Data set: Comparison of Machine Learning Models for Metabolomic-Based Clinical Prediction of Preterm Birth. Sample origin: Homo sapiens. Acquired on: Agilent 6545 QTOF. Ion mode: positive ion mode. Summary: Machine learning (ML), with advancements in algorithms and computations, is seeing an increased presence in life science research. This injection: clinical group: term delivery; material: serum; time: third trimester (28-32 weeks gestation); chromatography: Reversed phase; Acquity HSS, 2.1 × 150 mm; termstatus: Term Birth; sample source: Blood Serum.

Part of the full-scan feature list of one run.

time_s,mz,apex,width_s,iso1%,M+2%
154,221.130,4.0e2,5,-,-
154,87.924,4.0e2,8,-,-
154,222.127,1.4e3,5,-,-
155,123.092,3.7e2,13,-,-
155,192.979,3.2e2,13,-,-
155,229.068,3.5e2,8,-,-
155,88.952,3.2e2,6,-,-
155,189.043,1.0e3,4,-,-
155,233.033,3.2e2,3,-,-
156,92.536,5.3e2,6,-,-
156,69.495,3.2e2,4,-,-
156,113.060,3.1e2,3,-,-
156,139.963,3.0e2,4,-,-
157,199.058,1.1e3,5,-,-
157,227.088,1.1e3,15,-,-
157,224.090,3.3e2,2,-,-
157,184.028,4.2e2,4,-,-
158,112.956,2.8e2,10,-,-
158,158.118,7.2e2,5,-,-
158,90.028,5.0e2,3,-,-
158,169.047,4.0e2,5,-,-
158,173.080,3.9e2,6,-,-
158,87.924,2.6e2,3,-,-
159,187.057,5.1e2,4,-,-
160,285.177,4.6e2,5,-,-
160,67.996,2.6e2,5,-,-
160,114.091,4.7e2,8,-,-
160,90.091,9.8e2,7,-,-
161,130.966,3.1e2,3,-,-
161,125.071,9.6e2,5,-,-
161,133.105,4.5e2,5,-,-
161,164.920,4.3e2,44,-,-
161,169.083,4.2e2,8,-,-
162,184.003,3.8e2,32,-,-
163,192.063,1.4e3,5,-,-
164,180.101,3.4e2,3,-,-
164,187.094,3.1e2,3,-,-
164,186.074,2.7e2,2,-,-
165,194.935,2.6e2,6,-,-
165,139.075,3.0e2,4,-,-
165,130.966,2.9e2,3,-,-
165,120.531,6.5e2,5,-,-
165,69.495,4.0e2,10,-,-
166,125.060,4.4e2,4,-,-
166,100.017,2.8e2,2,-,-
166,205.044,1.2e3,4,-,-
166,195.062,5.7e2,4,-,-
167,321.140,4.2e2,4,-,-
167,140.952,2.6e2,3,-,-
168,216.122,5.0e2,3,-,-
168,194.117,4.9e2,47,-,-
168,164.068,3.2e2,4,-,-
169,202.143,9.7e2,5,-,-
169,185.042,6.3e2,4,-,-
169,88.509,5.2e2,51,-,-
170,130.966,3.0e2,5,-,-
170,130.007,2.8e2,3,-,-
170,185.078,7.4e2,6,-,-
170,207.088,6.3e2,4,-,-
170,245.099,3.7e2,7,-,-
171,224.090,4.4e2,5,-,-
171,215.089,3.4e2,3,-,-
171,229.069,9.2e2,5,-,-
171,91.006,3.6e2,6,-,-
171,194.935,2.9e2,8,-,-
171,147.052,7.5e2,4,-,-
172,144.983,2.9e2,7,-,-
172,171.063,1.2e3,4,-,-
172,123.092,8.8e2,26,-,-
172,244.154,4.5e2,4,-,-
173,167.068,5.8e2,5,-,-
173,197.078,3.1e2,3,-,-
173,177.949,2.5e2,3,-,-
173,212.128,3.4e2,3,-,-
174,87.925,2.7e2,4,-,-
174,106.004,6.1e2,152,-,-
175,102.091,8.2e2,5,-,-
175,243.083,5.8e2,5,-,-
175,209.078,5.0e2,4,-,-
176,117.039,9.7e2,3,-,-
176,199.094,5.2e2,8,-,-
176,279.074,8.2e2,4,-,-
176,87.028,3.5e2,2,-,-
176,91.007,3.1e2,3,-,-
176,124.015,2.7e2,2,-,-
177,164.068,5.9e2,4,-,-
177,142.939,2.6e2,3,-,-
177,219.053,9.6e2,4,-,-
177,125.107,6.2e2,5,-,-
177,178.122,5.0e2,34,-,-
177,273.094,4.9e2,3,-,-
177,155.068,3.3e2,4,-,-
177,116.976,2.9e2,3,-,-
178,167.067,2.9e2,2,-,-
178,181.047,9.3e2,4,-,-
178,116.070,6.4e2,5,-,-
178,220.117,2.9e2,2,-,-
179,228.120,3.4e2,3,-,-
179,212.128,3.1e2,3,-,-
179,91.006,3.5e2,3,-,-
179,242.099,3.3e2,2,-,-
179,231.083,1.1e3,4,-,-
179,145.035,7.3e2,174,-,-
179,173.030,3.1e2,13,-,-
180,180.063,6.7e2,7,-,-
180,240.137,3.7e2,1,-,-
180,245.099,4.7e2,6,-,-
180,143.070,2.9e2,2,-,-
180,115.961,2.8e2,5,-,-
181,121.520,4.0e2,3,-,-
182,173.078,8.0e2,4,-,-
182,240.142,4.9e2,4,-,-
182,226.104,3.6e2,5,-,-
182,147.031,1.3e3,239,-,-
182,232.153,7.1e2,4,-,-
182,231.120,5.0e2,3,-,-
183,238.106,4.2e2,4,-,-
183,268.115,1.0e3,5,-,-
183,261.127,3.4e2,5,-,-
184,167.067,5.9e2,4,-,-
184,257.148,4.6e2,3,-,-
184,120.081,2.7e2,3,-,-
184,170.081,6.7e2,4,-,-
184,271.041,4.3e2,2,-,-
184,122.097,3.8e2,25,-,-
184,151.039,9.9e2,3,-,-
184,431.224,3.9e2,2,-,-
184,130.527,8.6e2,3,-,-
184,192.063,4.1e2,4,-,-
184,176.073,4.1e2,4,-,-
184,376.232,3.8e2,3,-,-
184,215.089,3.6e2,3,-,-
185,229.068,7.8e2,4,-,-
185,257.099,3.7e2,14,-,-
185,261.124,2.9e2,4,-,-
185,239.088,5.1e2,4,-,-
186,169.097,5.5e2,3,-,-
186,112.028,4.2e2,15,-,-
186,69.495,3.7e2,8,-,-
187,263.080,3.8e2,2,-,-
187,131.001,3.8e2,10,-,-
187,245.098,3.0e2,4,-,-
188,232.173,4.0e2,2,-,-
188,107.541,5.1e2,5,-,-
188,219.053,1.4e3,5,-,-
189,199.058,5.6e2,5,-,-
189,87.028,4.8e2,4,-,-
189,183.063,1.4e3,4,-,-
190,224.089,5.0e2,9,-,-
190,332.205,3.2e2,3,-,-
191,213.073,6.8e2,5,-,-
191,149.058,2.9e2,1,-,-
191,193.084,6.5e2,4,-,-
191,222.112,4.0e2,3,-,-
191,258.205,1.1e3,3,-,-
192,100.112,4.1e2,5,-,-
192,146.118,5.3e2,3,-,-
192,287.109,3.4e2,3,-,-
193,115.961,2.9e2,5,-,-
194,208.094,5.6e2,11,-,-
194,165.052,5.7e2,4,-,-
194,115.075,3.4e2,2,-,-
194,173.030,3.0e2,4,-,-
195,143.070,7.1e2,3,-,-
195,261.121,1.0e3,4,-,-
195,199.058,7.4e2,8,-,-
195,165.112,3.4e2,2,-,-
195,115.036,3.2e2,2,-,-
195,257.098,9.2e2,5,-,-
195,303.140,4.1e2,7,-,-
195,237.084,3.2e2,2,-,-
196,175.034,3.7e2,2,-,-
196,276.143,7.0e2,3,-,-
196,140.106,6.1e2,3,-,-
196,220.146,3.5e2,2,-,-
196,221.091,3.1e2,2,-,-
196,323.156,2.7e2,3,-,-
196,185.114,6.2e2,3,-,-
196,131.001,3.4e2,5,-,-
197,189.075,3.2e2,2,-,-
197,244.128,3.1e2,2,-,-
198,130.008,3.0e2,6,-,-
198,173.030,2.9e2,2,-,-
198,122.097,2.7e2,3,-,-
198,191.092,7.6e2,3,-,-
198,194.079,4.0e2,3,-,-
199,184.003,4.0e2,16,-,-
200,91.006,3.8e2,11,-,-
200,222.112,2.9e2,5,-,-
200,115.075,2.9e2,2,-,-
200,195.113,2.7e2,2,-,-
200,243.083,9.7e2,5,-,-
200,195.074,8.7e2,3,-,-
200,225.073,6.0e2,6,-,-
200,242.069,4.1e2,4,-,-
201,268.117,9.3e2,10,-,-
201,264.038,5.9e2,3,-,-
201,105.015,4.4e2,2,-,-
201,213.109,4.2e2,7,-,-
201,228.123,3.9e2,2,-,-
201,111.080,2.7e2,3,-,-
201,305.146,1.4e3,3,-,-
201,145.085,9.7e2,3,-,-
201,182.079,5.5e2,4,-,-
201,363.131,4.4e2,1,-,-
201,109.064,6.5e2,4,-,-
201,103.528,5.9e2,3,-,-
201,167.067,5.5e2,3,-,-
201,57.069,5.0e2,3,-,-
201,124.007,4.8e2,4,-,-
201,98.975,3.9e2,3,-,-
201,133.047,2.9e2,3,-,-
202,167.997,1.2e3,3,-,-
202,124.041,6.2e2,3,-,-
202,367.182,3.8e2,5,-,-
202,269.030,3.1e2,2,-,-
202,121.539,3.1e2,1,-,-
202,171.063,2.8e2,4,-,-
202,163.034,5.4e2,3,-,-
202,215.089,1.4e3,4,-,-
202,367.148,7.7e2,6,-,-
202,225.109,7.1e2,5,-,-
202,171.099,5.2e2,3,-,-
202,184.097,4.0e2,3,-,-
203,485.357,1.2e3,4,32,-
203,202.106,2.7e2,2,-,-
203,260.148,3.7e2,3,-,-
203,130.007,2.7e2,2,-,-
203,211.143,4.0e2,3,-,-
204,178.083,9.5e2,7,-,-
204,225.122,6.2e2,4,-,-
204,120.080,4.6e2,5,-,-
204,239.147,3.9e2,2,-,-
205,293.146,9.8e2,4,-,-
205,223.144,5.2e2,3,-,-
205,102.091,3.2e2,2,-,-
205,135.101,1.5e3,3,-,-
205,107.542,3.2e2,2,-,-
206,219.053,6.3e2,4,-,-
206,319.161,3.6e2,4,-,-
206,208.094,2.9e2,3,-,-
206,166.084,1.1e3,5,-,-
206,205.044,5.3e2,4,-,-
206,115.075,3.4e2,2,-,-
206,569.291,2.9e2,3,-,-
206,208.028,4.2e2,3,-,-
206,144.102,3.5e2,2,-,-
206,180.063,3.3e2,3,-,-
207,111.044,1.4e3,4,-,-
207,104.518,7.9e2,4,-,-
207,151.036,5.7e2,5,-,-
207,201.109,4.7e2,5,-,-
207,117.102,9.4e2,3,-,-
207,276.118,3.5e2,1,-,-
207,275.109,1.2e3,3,-,-
207,441.330,9.2e2,3,-,-
207,203.054,9.0e2,3,-,-
207,117.057,3.6e2,2,-,-
207,269.098,2.6e2,2,-,-
208,394.232,4.0e2,9,-,-
208,160.076,3.8e2,3,-,-
208,379.182,3.8e2,2,-,-
208,142.539,2.8e2,2,-,-
208,229.104,1.1e3,4,-,-
208,130.065,9.1e2,4,-,-
208,372.188,8.9e2,15,-,-
208,249.060,8.2e2,4,-,-
208,143.072,6.2e2,5,-,-
208,289.048,5.5e2,4,-,-
208,142.065,5.0e2,2,-,-
208,306.038,4.6e2,3,-,-
208,239.139,3.7e2,2,-,-
208,301.125,8.8e2,4,-,-
208,214.917,4.0e2,10,-,-
209,270.095,3.3e2,2,-,-
209,217.067,5.2e2,3,-,-
209,328.020,2.8e2,2,-,-
209,237.109,6.7e2,4,-,-
209,161.065,5.0e2,3,-,-
209,235.105,3.7e2,3,-,-
210,200.090,5.4e2,8,-,-
210,136.073,5.1e2,5,-,-
210,88.952,3.0e2,2,-,-
210,114.091,1.1e3,3,-,-
211,269.099,3.5e2,1,-,-
211,236.127,1.2e3,3,-,-
211,193.083,1.1e3,5,-,-
211,185.115,7.5e2,4,-,-
211,240.122,5.5e2,3,-,-
211,66.004,3.7e2,6,-,-
211,172.052,3.3e2,2,-,-
212,237.159,5.0e2,3,-,-
212,189.123,3.9e2,3,-,-
212,281.111,3.8e2,2,-,-
212,91.007,3.1e2,6,-,-
212,115.076,4.9e2,4,-,-
212,284.159,3.8e2,4,-,-
212,184.003,3.6e2,8,-,-
212,177.050,4.2e2,5,-,-
212,253.153,3.2e2,1,-,-
213,102.091,5.5e2,4,-,-
213,397.304,5.3e2,3,-,-
213,199.058,4.9e2,7,-,-
213,189.013,2.8e2,2,-,-
213,69.494,2.7e2,3,-,-
213,418.228,3.6e2,4,-,-
213,445.239,3.5e2,3,-,-
214,167.068,5.6e2,4,-,-
214,506.245,4.5e2,2,-,-
214,432.208,5.7e2,4,-,-
214,404.214,5.5e2,3,-,-
214,238.107,4.4e2,9,-,-
214,85.012,4.0e2,3,-,-
214,106.027,4.0e2,3,-,-
214,96.520,1.2e3,3,-,-
214,327.078,1.2e3,2,-,-
214,210.044,1.2e3,3,-,-
214,226.015,9.4e2,3,-,-
214,299.079,7.0e2,2,-,-
214,97.991,5.8e2,5,-,-
214,95.049,3.7e2,3,-,-
214,390.199,3.4e2,2,-,-
214,56.964,3.1e2,2,-,-
215,263.136,8.8e2,3,-,-
215,271.114,5.8e2,4,-,-
215,215.023,5.7e2,4,-,-
215,542.293,4.5e2,2,-,-
215,126.039,4.0e2,3,-,-
215,289.125,3.7e2,3,-,-
215,131.036,1.0e3,4,-,-
215,319.161,7.4e2,4,-,-
215,261.064,6.6e2,4,-,-
215,103.590,5.9e2,4,-,-
215,187.096,5.3e2,4,-,-
215,193.045,4.8e2,2,-,-
215,237.003,3.7e2,4,-,-
215,56.049,3.7e2,2,-,-
215,243.021,3.6e2,2,-,-
215,195.149,3.5e2,2,-,-
215,253.994,3.5e2,2,-,-
215,148.112,3.3e2,3,-,-
215,126.091,1.4e3,3,-,-
215,200.128,6.8e2,4,-,-
215,122.095,3.9e2,10,-,-
216,184.169,6.8e2,3,-,-
216,430.229,4.3e2,7,-,-
216,165.138,3.3e2,1,-,-
216,275.136,3.1e2,6,-,-
216,245.099,8.8e2,4,-,-
216,243.119,3.7e2,3,-,-
216,88.509,3.6e2,8,-,-
216,410.227,3.6e2,4,-,-
216,168.100,4.6e2,5,-,-
217,182.080,9.4e2,4,-,-
217,158.117,8.4e2,4,-,-
217,132.102,5.9e2,3,-,-
217,154.084,1.1e3,3,-,-
217,239.088,8.4e2,4,-,-
217,225.073,6.0e2,4,-,-
217,91.006,4.2e2,8,-,-
217,223.093,3.9e2,6,-,-
218,180.100,4.2e2,4,-,-
218,259.151,3.7e2,3,-,-
218,478.250,3.5e2,5,-,-
218,217.103,6.2e2,3,-,-
218,189.123,6.1e2,2,-,-
219,215.089,8.4e2,3,-,-
220,198.083,1.2e3,3,-,-
220,171.099,8.0e2,3,-,-
220,198.044,6.5e2,3,-,-
220,117.549,4.8e2,4,-,-
220,219.083,4.2e2,2,-,-
221,97.036,1.0e3,3,-,-
221,249.156,5.1e2,2,-,-
221,234.110,5.4e2,2,-,-
221,253.104,5.2e2,3,-,-
221,213.072,3.1e2,4,-,-
222,303.140,7.0e2,3,-,-
222,272.185,3.9e2,3,-,-
222,255.170,7.2e2,3,-,-
222,184.097,7.2e2,3,-,-
222,344.156,5.2e2,3,-,-
222,283.166,3.8e2,2,-,-
222,257.098,4.7e2,3,-,-
223,130.030,1.0e3,3,-,-
223,242.032,7.3e2,3,-,-
223,136.046,5.0e2,3,-,-
223,114.055,4.9e2,4,-,-
223,90.022,3.6e2,2,-,-
224,200.164,1.3e3,3,-,-
224,102.032,1.2e3,4,-,-
224,180.578,9.7e2,2,-,-
224,160.064,6.2e2,3,-,-
224,99.080,4.2e2,3,-,-
224,142.054,1.1e3,2,-,-
224,110.536,1.0e3,4,-,-
224,131.551,4.7e2,3,-,-
224,122.545,3.6e2,3,-,-
224,109.516,3.5e2,2,-,-
225,169.085,3.2e2,2,-,-
